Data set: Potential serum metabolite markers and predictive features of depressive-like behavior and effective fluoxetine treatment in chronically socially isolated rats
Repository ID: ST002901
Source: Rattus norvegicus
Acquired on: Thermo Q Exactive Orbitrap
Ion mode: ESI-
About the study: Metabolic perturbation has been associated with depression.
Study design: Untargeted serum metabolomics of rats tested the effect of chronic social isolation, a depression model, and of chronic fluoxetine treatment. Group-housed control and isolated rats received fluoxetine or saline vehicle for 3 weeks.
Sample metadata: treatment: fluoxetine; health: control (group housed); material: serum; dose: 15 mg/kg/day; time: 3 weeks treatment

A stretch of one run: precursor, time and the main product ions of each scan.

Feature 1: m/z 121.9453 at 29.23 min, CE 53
51.990(451) 54.501(335) 61.988(999) 79.250(335) 82.449(430) 86.642(410) 104.043(401)

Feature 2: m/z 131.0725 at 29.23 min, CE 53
52.814(768) 54.380(872) 85.066(999) 87.531(936) 113.566(883)

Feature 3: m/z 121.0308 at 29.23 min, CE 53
53.955(329) 57.007(384) 111.962(382) 115.111(412) 121.031(999)

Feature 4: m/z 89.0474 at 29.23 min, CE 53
71.014(999) 87.009(701)

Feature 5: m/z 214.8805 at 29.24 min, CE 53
53.383(739) 81.450(776) 110.625(851) 120.667(893) 161.159(999) 177.174(873)

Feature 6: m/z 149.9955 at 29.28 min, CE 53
50.658(476) 61.222(520) 66.674(533) 149.996(999)

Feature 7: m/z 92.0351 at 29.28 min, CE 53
56.662(221) 65.708(189) 65.849(207) 65.912(218) 78.612(279) 92.035(999)

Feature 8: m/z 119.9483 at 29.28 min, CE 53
52.759(68) 57.322(59) 61.988(999) 70.408(72) 108.372(71) 114.287(71) 116.163(72)

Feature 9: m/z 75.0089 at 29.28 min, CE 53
55.106(261) 56.696(313) 58.644(290) 75.009(999)

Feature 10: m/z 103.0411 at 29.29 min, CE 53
53.009(797) 63.720(728) 65.105(765) 80.690(999) 90.701(865) 92.184(971)

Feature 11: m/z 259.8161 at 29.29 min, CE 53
63.904(711) 84.986(793) 94.091(878) 127.867(902) 218.046(999)

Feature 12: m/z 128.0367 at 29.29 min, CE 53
50.831(696) 52.225(722) 52.595(772) 58.854(713) 111.868(999)

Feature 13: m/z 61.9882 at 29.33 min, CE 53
61.988(999)

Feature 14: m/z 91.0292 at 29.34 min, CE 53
51.670(663) 53.228(747) 65.538(686) 66.246(835) 67.382(716) 78.794(717) 91.030(999)

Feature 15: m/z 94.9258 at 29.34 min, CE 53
51.859(747) 53.975(819) 66.651(885) 66.925(871) 78.666(999) 79.768(914) 94.926(943)

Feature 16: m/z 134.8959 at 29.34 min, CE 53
71.032(589) 74.924(678) 74.988(546) 134.896(999)

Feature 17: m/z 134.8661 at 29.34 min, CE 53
58.910(323) 85.039(425) 99.927(488) 134.867(999)

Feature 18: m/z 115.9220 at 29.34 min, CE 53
57.302(735) 58.469(769) 62.729(823) 66.915(851) 68.125(807) 75.112(999) 91.555(823)

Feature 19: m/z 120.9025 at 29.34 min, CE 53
55.757(725) 78.836(913) 91.976(875) 92.155(999) 94.352(861)

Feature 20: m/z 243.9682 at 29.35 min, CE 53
55.852(203) 64.419(195) 83.268(196) 93.159(198) 94.817(224) 99.927(999) 149.321(210) 163.068(226) 184.049(269) 220.653(309)

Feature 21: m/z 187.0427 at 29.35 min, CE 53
54.646(331) 89.432(428) 89.556(385) 102.785(466) 108.657(407) 115.022(999) 187.043(857)

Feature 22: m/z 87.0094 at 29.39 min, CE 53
56.178(537) 57.579(574) 65.136(540) 72.536(557) 87.010(999)

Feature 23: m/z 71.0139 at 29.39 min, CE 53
71.014(999)

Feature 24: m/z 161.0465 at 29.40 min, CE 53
60.594(761) 72.254(836) 75.544(870) 91.973(999) 92.975(859)

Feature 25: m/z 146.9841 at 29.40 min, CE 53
61.988(999) 92.867(31)

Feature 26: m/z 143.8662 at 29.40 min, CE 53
51.451(862) 56.984(806) 63.247(878) 63.463(836) 100.071(999) 111.505(887) 130.700(954)

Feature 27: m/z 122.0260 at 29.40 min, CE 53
59.319(187) 61.988(999) 114.576(203)

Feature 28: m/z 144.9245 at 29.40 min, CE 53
52.175(790) 54.522(857) 63.468(927) 65.650(999) 140.164(996)

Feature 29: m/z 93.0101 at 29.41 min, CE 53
50.940(273) 62.886(336) 65.014(539) 73.091(317) 93.010(999)

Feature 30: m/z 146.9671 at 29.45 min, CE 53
61.988(999) 89.025(63)

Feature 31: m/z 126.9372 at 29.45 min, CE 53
66.292(755) 70.780(927) 92.305(999) 103.411(905) 119.730(929)

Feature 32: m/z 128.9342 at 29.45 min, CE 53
63.973(839) 87.917(999) 91.111(840) 109.133(952)

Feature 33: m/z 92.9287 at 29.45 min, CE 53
64.955(559) 65.014(625) 92.929(999)

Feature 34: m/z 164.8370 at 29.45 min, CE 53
64.663(464) 74.108(491) 86.547(552) 164.837(999)

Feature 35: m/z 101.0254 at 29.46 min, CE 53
54.645(805) 89.244(999)

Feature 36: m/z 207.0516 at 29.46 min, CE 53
57.978(729) 91.974(999) 196.771(806) 202.877(986)

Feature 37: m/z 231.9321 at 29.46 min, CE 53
57.627(791) 93.162(999) 137.032(906) 139.253(898) 151.919(955)

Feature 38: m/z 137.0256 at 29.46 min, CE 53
54.101(435) 60.450(447) 76.326(485) 93.035(999) 98.714(444) 116.845(434)

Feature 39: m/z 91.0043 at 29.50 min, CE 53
50.748(999) 65.183(855) 66.626(895)

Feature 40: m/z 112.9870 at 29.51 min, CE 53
54.807(141) 68.996(999) 69.190(157) 72.597(158) 84.808(195) 105.584(171)

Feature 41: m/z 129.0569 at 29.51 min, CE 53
53.219(802) 53.873(835) 54.372(846) 84.944(999) 111.067(856)

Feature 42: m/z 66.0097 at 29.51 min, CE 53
51.302(51) 53.304(54) 56.941(64) 66.010(999)

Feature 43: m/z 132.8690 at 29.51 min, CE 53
61.897(354) 64.698(382) 65.132(410) 65.308(359) 65.380(366) 77.141(410) 98.583(469) 113.995(477) 132.869(999)

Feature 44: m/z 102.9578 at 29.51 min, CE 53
59.013(999) 70.758(798) 70.770(764) 71.175(908)

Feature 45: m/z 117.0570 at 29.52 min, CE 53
73.030(430) 96.044(185) 99.927(999) 106.906(226) 117.057(283)

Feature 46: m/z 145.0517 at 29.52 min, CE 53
50.423(650) 51.795(714) 53.703(732) 78.862(843) 82.634(818) 88.422(769) 91.642(791) 111.534(999) 124.642(857)

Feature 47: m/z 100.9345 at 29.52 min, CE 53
55.421(907) 57.572(860) 70.289(865) 73.130(953) 78.178(954) 82.655(907) 83.398(958) 84.673(999)

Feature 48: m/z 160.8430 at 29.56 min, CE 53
69.036(949) 69.286(784) 82.450(931) 89.662(831) 91.662(795) 103.706(882) 115.615(885) 144.197(939) 148.003(882) 160.844(999)

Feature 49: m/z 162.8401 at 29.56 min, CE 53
52.167(165) 64.221(204) 95.660(256) 108.500(212) 113.833(234) 125.721(258) 150.744(236) 162.840(999)

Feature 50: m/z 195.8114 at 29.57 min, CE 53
60.948(101) 131.018(116) 160.843(999) 195.812(346)

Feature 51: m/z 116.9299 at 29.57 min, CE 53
51.695(637) 57.067(842) 72.521(807) 76.143(887) 83.310(706) 88.088(872) 96.981(999)

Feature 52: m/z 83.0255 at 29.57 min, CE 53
57.284(288) 57.667(272) 59.573(241) 83.026(999)

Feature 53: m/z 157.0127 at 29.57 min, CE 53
51.380(527) 68.330(595) 89.025(999) 91.975(891)

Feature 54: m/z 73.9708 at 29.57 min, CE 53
68.101(999)

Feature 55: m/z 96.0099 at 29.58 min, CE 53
50.003(585) 53.058(268) 68.014(999) 69.100(311) 82.074(379)

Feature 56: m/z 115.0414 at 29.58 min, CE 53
65.005(999) 70.158(817) 103.592(913)

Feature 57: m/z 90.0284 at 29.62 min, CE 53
54.299(86) 90.028(999)

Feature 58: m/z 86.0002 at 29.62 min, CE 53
82.998(241) 84.038(279) 86.000(999)

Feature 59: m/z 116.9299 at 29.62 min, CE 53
63.415(159) 64.340(159) 74.735(134) 89.325(145) 99.927(999) 116.930(495)

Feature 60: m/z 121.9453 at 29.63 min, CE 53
55.170(161) 60.121(160) 61.988(999) 65.259(171) 69.153(180) 91.974(180) 106.575(187)
